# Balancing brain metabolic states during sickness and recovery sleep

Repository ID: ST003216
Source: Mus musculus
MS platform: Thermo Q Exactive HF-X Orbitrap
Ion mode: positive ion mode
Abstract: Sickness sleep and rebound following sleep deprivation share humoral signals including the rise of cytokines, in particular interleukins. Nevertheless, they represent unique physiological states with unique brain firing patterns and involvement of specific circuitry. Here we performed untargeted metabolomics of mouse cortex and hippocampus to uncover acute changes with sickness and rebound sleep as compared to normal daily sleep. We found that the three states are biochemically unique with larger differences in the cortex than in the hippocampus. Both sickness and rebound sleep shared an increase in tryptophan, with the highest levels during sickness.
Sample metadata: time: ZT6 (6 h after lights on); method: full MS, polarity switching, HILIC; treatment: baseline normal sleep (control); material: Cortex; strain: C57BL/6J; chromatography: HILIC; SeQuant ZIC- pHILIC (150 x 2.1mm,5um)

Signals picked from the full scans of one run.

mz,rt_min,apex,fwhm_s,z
252.0723,9.45,3.2e5,8,-
119.0854,9.45,3.1e5,35,-
306.0579,9.47,2.2e6,6,-
164.0915,9.47,9.1e5,9,-
335.0633,9.47,6.6e5,8,-
183.1015,9.47,2.7e5,85,-
195.0027,9.49,1.6e6,9,-
231.0973,9.49,1.6e6,10,1
144.9821,9.49,9.7e5,78,-
250.9979,9.49,9.7e5,8,-
249.0631,9.49,8.1e5,13,-
278.0631,9.49,7.1e5,6,-
458.0799,9.49,6.7e5,8,-
284.0525,9.49,5.3e5,10,-
248.0525,9.49,4.2e5,6,-
165.1133,9.49,3.8e5,60,-
482.1972,9.49,3.1e5,8,-
140.0106,9.51,1.6e6,12,-
345.0340,9.51,6.7e5,6,-
176.9614,9.51,5.3e5,17,-
171.0763,9.51,3.9e5,28,-
348.9843,9.51,3.9e5,8,-
126.0218,9.51,3.6e5,9,-
124.0869,9.53,3.4e6,4,-
190.0473,9.53,8.6e5,9,-
302.0631,9.53,6.9e5,9,-
97.0283,9.55,3.0e6,6,1
135.1014,9.55,2.7e6,4,-
205.0817,9.55,2.0e6,9,1
113.0708,9.55,1.5e6,8,-
497.0559,9.55,1.2e6,6,-
378.0705,9.55,6.1e5,7,-
212.1196,9.55,6.1e5,51,-
511.0959,9.55,4.6e5,9,-
271.1033,9.55,4.1e5,18,-
193.1334,9.55,3.9e5,121,-
813.1490,9.55,3.4e5,6,-
263.0870,9.55,3.3e5,9,-
215.0940,9.55,3.1e5,61,-
259.0920,9.55,3.0e5,10,-
171.1127,9.57,4.3e6,6,-
245.0607,9.57,3.2e6,8,-
114.0661,9.57,3.0e6,5,-
347.0245,9.57,1.7e6,9,1
649.0780,9.57,1.6e6,7,1
212.0996,9.57,9.0e5,27,-
212.0888,9.57,7.4e5,20,-
112.0504,9.57,6.1e5,23,-
240.1420,9.57,5.2e5,136,-
671.0601,9.57,4.5e5,7,-
184.0693,9.57,4.5e5,10,-
245.5623,9.57,4.0e5,8,-
403.0199,9.57,3.4e5,9,-
70.0651,9.57,2.9e5,10,-
264.0392,9.57,2.9e5,8,-
185.0768,9.58,4.5e6,5,-
342.0692,9.58,9.5e5,8,-
184.0536,9.58,5.8e5,10,-
212.0706,9.58,5.3e5,9,-
501.0060,9.58,5.1e5,8,-
293.0974,9.58,3.8e5,9,-
246.1558,9.58,3.3e5,8,-
124.0869,9.60,3.3e6,7,-
106.0862,9.60,6.6e5,18,-
265.1766,9.60,4.8e5,58,-
253.0080,9.60,3.2e5,9,-
358.1213,9.60,3.0e5,8,-
239.1387,9.62,3.4e6,95,-
135.1015,9.62,3.0e6,117,-
86.0599,9.62,1.8e6,16,-
190.1072,9.62,1.5e6,109,-
88.1120,9.62,1.3e6,92,-
336.1394,9.62,1.2e6,10,1
516.4251,9.62,8.3e5,51,1
345.0712,9.62,8.1e5,18,1
218.1133,9.62,6.2e5,7,-
146.9802,9.62,4.7e5,109,-
129.1102,9.62,2.9e5,91,-
315.1578,9.62,2.6e5,29,-
118.0790,9.64,3.2e6,17,-
190.0497,9.64,5.6e5,105,-
184.0943,9.64,4.1e5,6,-
313.1752,9.64,2.7e5,83,-
582.0599,9.66,1.2e6,8,1
210.1335,9.66,9.3e5,162,-
638.0550,9.66,3.7e5,8,-
223.1187,9.68,3.2e6,9,1
121.0683,9.68,2.5e6,8,-
102.1276,9.68,1.6e6,64,-
171.0051,9.68,1.5e6,9,-
112.5550,9.68,8.1e5,8,-
188.0316,9.68,6.5e5,8,-
260.0526,9.68,6.3e5,9,-
95.0603,9.68,6.0e5,14,-
255.0641,9.68,5.8e5,10,-
157.0737,9.68,5.6e5,11,-
176.0664,9.68,3.7e5,8,-
93.0447,9.68,3.1e5,10,-
192.9871,9.68,2.9e5,7,-
452.2167,9.68,2.7e5,8,-
171.1126,9.70,4.6e6,14,-
122.0811,9.70,4.1e6,88,-
114.0661,9.70,3.2e6,10,-
191.0660,9.70,1.7e6,8,-
224.1027,9.70,1.5e6,8,1
262.1030,9.70,1.2e6,10,-
207.1239,9.70,6.4e5,56,-
242.1264,9.70,6.2e5,9,-
270.1002,9.70,4.0e5,8,-
848.2093,9.70,3.6e5,6,-
263.1111,9.70,3.1e5,7,-
248.9823,9.70,3.0e5,9,-
249.1845,9.70,2.7e5,91,-
405.0088,9.72,5.1e5,8,-
426.9905,9.72,4.2e5,6,-
608.0879,9.73,4.5e6,8,1
277.1390,9.73,3.0e6,9,1
138.0549,9.73,2.2e6,9,1
204.0865,9.73,2.2e6,8,-
186.0758,9.73,1.4e6,7,1
630.0698,9.73,9.4e5,8,1
144.0655,9.73,7.6e5,10,-
234.0768,9.73,6.9e5,29,-
625.1146,9.73,5.5e5,9,-
198.9530,9.73,4.3e5,26,-
118.0790,9.75,3.5e6,17,-
164.0845,9.75,9.7e5,34,-
290.0199,9.75,5.4e5,7,-
126.0548,9.75,4.1e5,10,-
131.1178,9.75,3.6e5,30,-
248.0416,9.75,3.5e5,8,-
96.0443,9.75,3.5e5,11,-
271.0268,9.75,3.1e5,7,-
245.0379,9.75,2.8e5,8,-
615.1535,9.77,7.4e5,8,1
282.1179,9.77,6.0e5,10,-
148.0715,9.77,4.8e5,9,-
239.0312,9.77,2.7e5,8,-
124.0868,9.79,3.4e6,12,-
324.0585,9.79,9.9e5,8,-
384.1493,9.79,7.5e5,9,-
215.1024,9.79,7.4e5,9,-
506.0133,9.79,6.7e5,7,-
241.0486,9.79,6.3e5,9,-
120.0654,9.79,5.9e5,43,-
235.0922,9.81,1.2e6,10,-
450.0179,9.81,1.2e6,7,1
560.0896,9.81,3.7e5,5,-
136.0617,9.83,2.5e6,90,1
776.0826,9.83,1.9e6,6,1
371.0356,9.83,1.6e6,8,-
212.0897,9.83,7.8e5,23,-
855.0649,9.83,6.4e5,6,-
525.0177,9.83,4.9e5,7,-
427.0310,9.83,4.6e5,7,-
639.1234,9.83,3.1e5,9,-
697.1004,9.85,3.2e6,6,1
569.0548,9.85,2.5e6,7,1
527.1574,9.85,1.3e6,8,1
522.2021,9.85,8.4e5,8,1
175.0824,9.85,8.3e5,9,-
550.0394,9.85,6.7e5,6,-
101.0596,9.85,5.6e5,115,-
512.0545,9.85,3.2e5,7,-
452.1170,9.85,2.9e5,8,-
350.0507,9.85,2.7e5,7,-
917.1015,9.85,2.7e5,5,-
110.0712,9.87,3.0e6,8,-
250.0930,9.87,1.5e6,8,1
298.0964,9.87,8.2e5,8,1
646.1942,9.87,3.6e5,8,-
180.0865,9.87,3.2e5,16,-
387.0097,9.87,2.9e5,8,-
214.0906,9.88,4.2e6,117,-
631.0914,9.88,1.7e6,7,1
220.0035,9.88,1.2e6,8,-
343.0116,9.88,9.6e5,7,-
213.0946,9.88,6.6e5,53,-
710.0736,9.88,4.4e5,7,-
271.1048,9.88,3.1e5,12,-
353.1135,9.90,1.3e6,7,1
466.0201,9.90,6.8e5,6,-
212.1209,9.90,4.9e5,25,-
278.1243,9.90,3.8e5,14,-
772.1102,9.90,3.5e5,6,-
424.0637,9.92,4.7e6,8,1
565.0828,9.92,1.2e6,7,-
128.1069,9.94,3.5e6,98,-
114.0661,9.94,3.1e6,15,-
143.0296,9.94,1.5e6,11,-
247.1285,9.94,9.4e5,8,-
422.9777,9.94,8.6e5,6,-
305.0268,9.94,7.3e5,10,-
589.0282,9.94,7.3e5,6,-
706.1018,9.94,3.5e5,5,-
600.0273,9.94,2.8e5,8,-
545.9861,9.96,1.6e6,7,-
164.0081,9.96,1.2e6,15,-
299.9694,9.96,5.0e5,7,-
459.0084,9.96,4.9e5,10,-
